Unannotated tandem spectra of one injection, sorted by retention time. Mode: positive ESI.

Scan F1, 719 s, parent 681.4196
m/z,abundance
100.113,5
364.357,12
381.382,41
622.623,1
645.626,100
663.635,30
681.422,6

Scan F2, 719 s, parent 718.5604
m/z,abundance
105.071,2
131.085,2
353.297,1
355.302,5
384.327,42
401.353,35
665.597,100
683.607,21
701.619,48
718.560,10

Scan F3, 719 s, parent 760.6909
m/z,abundance
355.301,4
367.292,1
367.311,2
384.325,40
385.330,2
401.354,35
665.595,100
666.609,4
683.606,24
701.615,71

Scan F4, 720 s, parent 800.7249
m/z,abundance
384.317,18
401.348,40
638.612,14
647.656,16
665.562,14
665.589,100
665.609,69
683.589,14
701.607,39
800.729,10

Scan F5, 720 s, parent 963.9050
m/z,abundance
645.593,7
645.624,60
663.613,8
663.634,12
663.653,4
927.868,5
945.852,12
945.870,3
945.904,12
963.901,100

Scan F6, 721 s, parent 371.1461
m/z,abundance
73.047,67
111.043,6
250.970,74
266.990,100
355.065,55

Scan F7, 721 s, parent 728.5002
m/z,abundance
384.332,42
386.344,45
643.490,37
643.513,58
643.532,45
647.652,50
665.600,100
669.623,36
683.680,35
728.504,81

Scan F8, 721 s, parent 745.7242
m/z,abundance
384.332,17
385.331,13
386.340,18
387.341,11
401.353,18
665.594,37
665.625,11
668.612,100
686.626,33
701.615,44

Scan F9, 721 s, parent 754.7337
m/z,abundance
381.372,14
387.344,27
645.623,100
645.648,37
663.620,28
663.634,37
663.674,22
681.620,38
681.650,76
695.657,15

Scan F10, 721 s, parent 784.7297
m/z,abundance
122.097,40
384.324,48
386.327,53
403.368,29
667.579,40
667.612,100
667.638,13
667.659,33
685.604,78
685.632,27

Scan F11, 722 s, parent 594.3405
m/z,abundance
60.048,5
60.083,5
256.264,9
270.274,4
320.319,7
320.335,4
338.327,5
338.347,9
576.567,100
594.336,19

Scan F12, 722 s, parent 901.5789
m/z,abundance
531.243,4
563.260,5
591.260,49
623.264,7
623.278,5
623.289,9
707.626,5
723.614,5
869.561,20
901.575,100

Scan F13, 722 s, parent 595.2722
m/z,abundance
257.267,3
306.318,2
321.322,3
339.335,2
339.351,2
576.570,2
577.567,36
577.598,4
593.468,4
595.267,100

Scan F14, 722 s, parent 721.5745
m/z,abundance
386.338,16
402.355,18
549.487,8
641.550,14
666.605,23
667.607,11
668.601,100
686.606,12
686.639,12
704.632,39

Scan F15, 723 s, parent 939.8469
m/z,abundance
358.308,26
375.340,11
384.325,17
401.356,14
639.577,100
665.588,3
921.809,9
921.837,3
921.860,5
939.846,36

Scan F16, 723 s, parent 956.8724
m/z,abundance
358.310,19
367.314,3
375.337,15
384.325,9
401.354,23
639.582,100
921.812,9
921.848,8
921.873,4
939.848,95

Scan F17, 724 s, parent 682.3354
m/z,abundance
100.112,4
364.356,7
365.361,6
381.379,20
382.386,24
645.626,6
646.628,100
663.628,1
664.637,21
680.483,1

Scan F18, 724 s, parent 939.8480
m/z,abundance
358.309,19
375.339,15
381.385,4
382.389,8
384.331,14
401.353,17
639.582,100
646.607,3
921.837,17
939.849,69

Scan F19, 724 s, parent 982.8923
m/z,abundance
358.314,13
384.326,28
401.358,33
663.613,8
665.592,100
947.844,29
965.825,10
965.859,49
965.885,30
982.886,22

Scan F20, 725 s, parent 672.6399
m/z,abundance
358.313,31
372.328,100
375.347,27
386.342,91
389.347,34
400.351,25
655.368,24
655.603,77
655.620,94
655.652,62

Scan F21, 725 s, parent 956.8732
m/z,abundance
355.303,2
358.310,11
375.337,11
384.325,10
401.353,11
637.564,3
639.582,93
640.578,3
921.847,12
939.840,100

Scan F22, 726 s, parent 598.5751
m/z,abundance
60.047,4
95.085,2
97.104,2
266.283,7
284.293,10
314.299,15
562.552,10
580.556,100
580.592,4
598.570,55

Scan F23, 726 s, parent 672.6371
m/z,abundance
344.323,10
358.306,13
372.323,26
386.340,39
389.353,30
400.360,24
654.603,27
655.601,100
655.644,15
672.642,36

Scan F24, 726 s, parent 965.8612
m/z,abundance
384.329,38
401.349,39
620.618,26
647.625,20
647.648,11
665.602,99
920.894,25
947.846,15
947.885,13
965.858,100

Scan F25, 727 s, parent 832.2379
m/z,abundance
147.066,5
221.084,12
266.999,8
281.051,26
341.017,10
355.071,74
415.037,7
429.089,11
503.105,8
832.239,100

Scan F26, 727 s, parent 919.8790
m/z,abundance
281.057,3
355.069,7
355.369,10
381.379,3
381.398,5
619.610,72
901.839,3
901.870,11
901.900,4
919.875,100

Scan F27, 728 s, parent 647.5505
m/z,abundance
100.113,4
360.324,46
381.395,10
383.398,11
402.372,43
444.420,92
444.449,4
568.553,5
630.468,4
647.552,100

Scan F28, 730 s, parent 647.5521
m/z,abundance
297.204,15
335.119,9
360.326,54
381.300,12
383.390,21
402.376,47
444.416,98
445.433,11
630.464,9
647.553,100

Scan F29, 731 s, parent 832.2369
m/z,abundance
147.064,4
221.084,13
267.000,6
281.051,25
341.017,10
355.070,73
415.028,7
429.087,10
503.108,10
832.237,100

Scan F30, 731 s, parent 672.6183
m/z,abundance
105.070,16
282.277,54
300.294,40
395.187,21
587.513,26
636.589,44
654.598,95
654.639,20
655.616,100
672.621,76

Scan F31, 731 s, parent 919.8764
m/z,abundance
100.111,3
338.341,4
355.376,5
381.383,11
619.614,77
645.620,3
901.832,4
901.869,7
901.907,4
919.874,100

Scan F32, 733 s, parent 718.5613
m/z,abundance
105.070,1
131.085,2
355.299,5
367.300,2
384.326,41
401.352,31
665.595,100
683.606,20
701.617,50
718.559,11

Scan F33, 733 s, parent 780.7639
m/z,abundance
364.360,9
381.383,26
384.324,43
401.352,10
535.478,7
645.630,86
663.633,33
665.604,27
681.652,100
723.596,25

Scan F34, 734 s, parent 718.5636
m/z,abundance
131.086,2
164.094,1
355.297,5
367.301,2
384.326,43
401.352,33
665.596,100
683.605,21
701.618,46
718.558,13

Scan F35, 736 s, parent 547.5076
m/z,abundance
85.103,1
89.060,2
122.069,2
165.096,1
177.115,3
248.211,5
291.234,2
292.242,6
530.375,18
547.506,100

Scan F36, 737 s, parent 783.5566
m/z,abundance
102.128,11
195.002,9
484.449,22
611.486,14
646.633,7
666.590,13
682.662,13
723.604,100
725.609,42
765.717,22

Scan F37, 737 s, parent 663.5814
m/z,abundance
100.113,6
364.361,11
381.383,36
383.152,3
439.209,6
495.264,11
551.327,11
607.389,11
645.627,75
663.580,100

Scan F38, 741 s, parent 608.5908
m/z,abundance
256.267,11
334.332,19
352.348,20
590.580,100
608.599,22

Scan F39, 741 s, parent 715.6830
m/z,abundance
105.070,14
386.339,83
387.347,83
403.369,56
404.373,38
670.622,100
670.669,18
679.591,26
698.662,26
715.684,45

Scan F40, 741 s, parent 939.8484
m/z,abundance
355.299,4
384.324,30
401.354,21
639.562,4
639.595,9
665.590,100
683.600,8
683.625,9
921.840,21
939.847,81

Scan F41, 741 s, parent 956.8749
m/z,abundance
384.328,18
401.353,14
665.596,100
683.593,6
683.635,8
921.848,9
921.878,9
939.806,24
939.845,67
939.889,14

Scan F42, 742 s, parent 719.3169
m/z,abundance
356.301,4
384.324,15
385.330,19
401.351,13
402.353,15
665.591,3
666.598,100
684.610,18
702.620,30
719.308,14

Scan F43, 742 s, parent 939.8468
m/z,abundance
384.321,25
384.358,2
401.352,28
639.576,6
665.598,100
665.654,2
666.590,8
683.614,15
921.839,23
939.843,97

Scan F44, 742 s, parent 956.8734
m/z,abundance
384.323,14
401.352,22
639.587,6
663.496,4
665.596,94
683.587,8
683.625,4
921.837,13
939.840,100
939.903,5

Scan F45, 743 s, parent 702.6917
m/z,abundance
384.325,26
385.329,30
386.340,21
401.353,25
402.354,23
403.369,10
666.597,100
667.609,63
684.602,12
685.616,21

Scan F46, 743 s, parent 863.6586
m/z,abundance
195.036,100
384.307,19
384.329,32
385.328,21
385.342,30
386.349,50
402.364,13
666.583,30
667.609,35
863.662,70

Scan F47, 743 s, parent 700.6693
m/z,abundance
355.298,7
384.324,41
386.344,13
401.351,35
403.367,8
641.555,6
664.583,10
665.596,100
683.593,16
683.615,11

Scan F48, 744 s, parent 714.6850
m/z,abundance
105.069,6
385.318,2
386.341,77
403.368,34
414.377,3
669.624,100
691.606,28
696.643,4
697.630,2
714.685,47

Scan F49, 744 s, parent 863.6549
m/z,abundance
116.967,8
195.036,100
863.656,98

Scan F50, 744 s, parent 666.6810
m/z,abundance
100.113,6
364.365,6
365.363,6
366.375,8
381.383,13
382.389,22
383.399,14
384.403,17
385.337,6
648.650,100

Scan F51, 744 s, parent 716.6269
m/z,abundance
105.070,11
384.332,11
386.338,100
387.339,39
388.346,15
405.370,10
639.580,42
667.600,18
669.641,12
671.634,69

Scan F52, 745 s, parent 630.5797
m/z,abundance
89.060,4
630.570,100

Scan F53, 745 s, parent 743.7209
m/z,abundance
74.098,88
384.325,45
386.343,53
387.346,29
401.365,19
648.647,44
666.613,28
667.602,100
670.612,26
685.618,26

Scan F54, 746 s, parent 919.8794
m/z,abundance
381.379,7
383.395,4
383.427,3
619.613,9
645.631,100
663.612,2
663.646,17
663.684,4
901.903,7
919.875,96

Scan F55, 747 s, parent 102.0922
m/z,abundance
41.043,29
41.048,7
42.037,7
43.021,100
43.059,22
58.067,48
60.047,43
60.080,10
72.082,12
74.099,27

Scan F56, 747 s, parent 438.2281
m/z,abundance
80.054,12
91.053,41
105.072,18
107.048,14
107.055,11
107.969,46
131.046,12
133.063,100
163.082,28
353.139,99

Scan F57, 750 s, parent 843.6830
m/z,abundance
116.970,6
195.035,32
366.368,7
383.404,7
383.419,5
401.360,5
649.658,100
650.658,4
723.592,41
843.685,40

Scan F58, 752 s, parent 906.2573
m/z,abundance
207.030,5
221.083,9
281.050,14
295.104,5
341.020,18
355.069,32
429.090,51
708.609,9
889.204,5
906.256,100

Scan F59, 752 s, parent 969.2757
m/z,abundance
80.052,100
341.030,92
355.050,21
385.339,22
666.613,22
667.609,44
668.603,33
668.646,44
923.838,35
969.263,18

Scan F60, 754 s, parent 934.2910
m/z,abundance
46.070,4
155.074,4
173.083,5
648.675,6
707.603,9
723.608,13
866.649,16
917.424,35
917.466,4
934.286,100

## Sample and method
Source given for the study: unidentified soil organisms
MS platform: TripleTOF 5600
Study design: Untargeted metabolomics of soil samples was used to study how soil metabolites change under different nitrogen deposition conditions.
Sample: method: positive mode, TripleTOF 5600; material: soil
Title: Nitrogen deposition soil samples
